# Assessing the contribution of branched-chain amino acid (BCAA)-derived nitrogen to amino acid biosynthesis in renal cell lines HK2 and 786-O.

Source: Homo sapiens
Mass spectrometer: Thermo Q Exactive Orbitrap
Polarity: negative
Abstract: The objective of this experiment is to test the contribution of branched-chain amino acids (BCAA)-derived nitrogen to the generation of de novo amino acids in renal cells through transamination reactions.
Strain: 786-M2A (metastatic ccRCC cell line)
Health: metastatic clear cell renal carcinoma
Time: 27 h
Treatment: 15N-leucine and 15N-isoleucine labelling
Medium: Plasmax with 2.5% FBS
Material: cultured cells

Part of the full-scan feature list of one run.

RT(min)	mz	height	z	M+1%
10.61	103.053	7.5e6	1	4
10.63	315.080	3.6e6	-	-
10.63	93.034	2.2e6	-	-
10.63	316.076	1.8e6	1	11
10.63	169.024	1.6e6	-	-
10.63	87.045	1.2e6	-	-
10.63	157.123	1.2e6	-	-
10.65	146.040	2.5e6	-	-
10.65	147.040	2.0e6	-	-
10.65	146.053	9.8e5	1	14
10.67	91.022	1.3e6	-	-
10.72	662.100	9.0e6	1	36
10.72	103.053	6.8e6	-	-
10.72	540.052	2.9e6	1	29
10.74	143.107	1.2e6	-	-
10.76	214.048	2.7e7	1	5
10.76	123.902	1.4e6	-	-
10.82	133.027	4.2e6	-	-
10.82	174.040	2.5e6	-	-
10.82	91.022	1.3e6	-	-
10.84	87.045	1.0e6	-	-
10.87	132.030	5.6e7	1	5
10.87	154.011	1.1e6	-	-
10.89	88.040	2.4e6	-	-
10.89	175.037	1.5e6	1	9
10.89	101.060	1.5e6	-	-
10.91	157.123	1.1e6	-	-
10.93	174.040	9.5e6	1	6
10.93	133.033	3.5e6	1	2
10.93	115.003	1.6e6	1	5
10.95	132.030	7.6e7	1	4
10.95	133.027	1.9e7	1	4
10.95	88.040	2.5e6	1	4
10.95	154.012	1.5e6	1	5
10.95	90.971	1.0e6	-	-
10.95	121.029	9.2e5	-	-
10.97	287.049	1.7e6	1	5
10.97	115.076	1.4e6	-	-
10.99	174.088	1.9e6	1	7
10.99	131.082	1.4e6	1	6
11.01	87.045	1.1e6	-	-
11.01	165.019	9.1e5	-	-
11.05	91.022	1.3e6	-	-
11.05	116.928	9.3e5	-	-
11.08	100.985	1.6e6	-	-
11.10	143.107	1.1e6	-	-
11.12	88.040	1.0e6	-	-
11.14	94.980	8.9e6	-	-
11.14	91.022	1.3e6	-	-
11.24	94.980	9.3e6	-	-
11.24	172.957	8.7e6	-	-
11.24	173.957	9.0e5	1	15
11.26	154.947	1.7e6	-	-
11.26	244.058	1.2e6	1	7
11.26	117.019	9.4e5	-	-
11.35	117.019	1.3e6	1	7
11.37	91.022	1.3e6	-	-
11.39	115.076	1.4e6	-	-
11.43	147.029	1.5e7	1	6
11.43	101.024	7.7e6	-	-
11.43	129.019	2.6e6	1	6
11.45	115.076	1.4e6	-	-
11.50	145.014	3.4e7	1	6
11.50	101.060	1.3e6	-	-
11.52	101.024	9.7e6	1	5
11.52	115.076	1.4e6	-	-
11.54	242.051	1.7e6	1	8
11.54	168.990	1.0e6	1	2
11.56	179.055	4.4e7	1	6
11.56	359.119	3.6e6	1	14
11.56	161.045	1.7e6	1	7
11.56	96.969	1.7e6	-	-
11.56	91.022	1.4e6	-	-
11.56	143.107	1.1e6	-	-
11.64	606.073	1.4e7	1	31
11.64	302.533	1.4e6	2	27
11.64	628.055	1.2e6	1	31
11.66	115.076	1.4e6	-	-
11.75	115.076	1.4e6	-	-
11.79	232.924	1.7e6	-	-
11.81	172.957	8.2e6	1	0
11.81	194.905	3.8e6	-	-
11.81	116.928	1.8e6	-	-
11.83	91.022	1.3e6	-	-
11.90	90.971	1.6e6	-	-
11.90	157.123	1.1e6	-	-
11.92	133.014	8.3e7	-	-
11.92	94.980	8.0e6	-	-
11.92	100.985	1.8e6	-	-
11.92	333.058	1.4e6	1	11
11.98	133.014	1.6e8	1	5
12.00	90.971	1.6e6	-	-
12.02	115.003	1.5e7	1	4
12.02	133.008	1.3e6	-	-
12.02	89.024	1.1e6	1	6
12.04	96.969	5.9e6	-	-
12.04	135.018	2.0e6	1	5
12.04	133.010	1.3e6	-	-
12.04	133.019	1.3e6	-	-
12.06	275.021	9.1e5	-	-
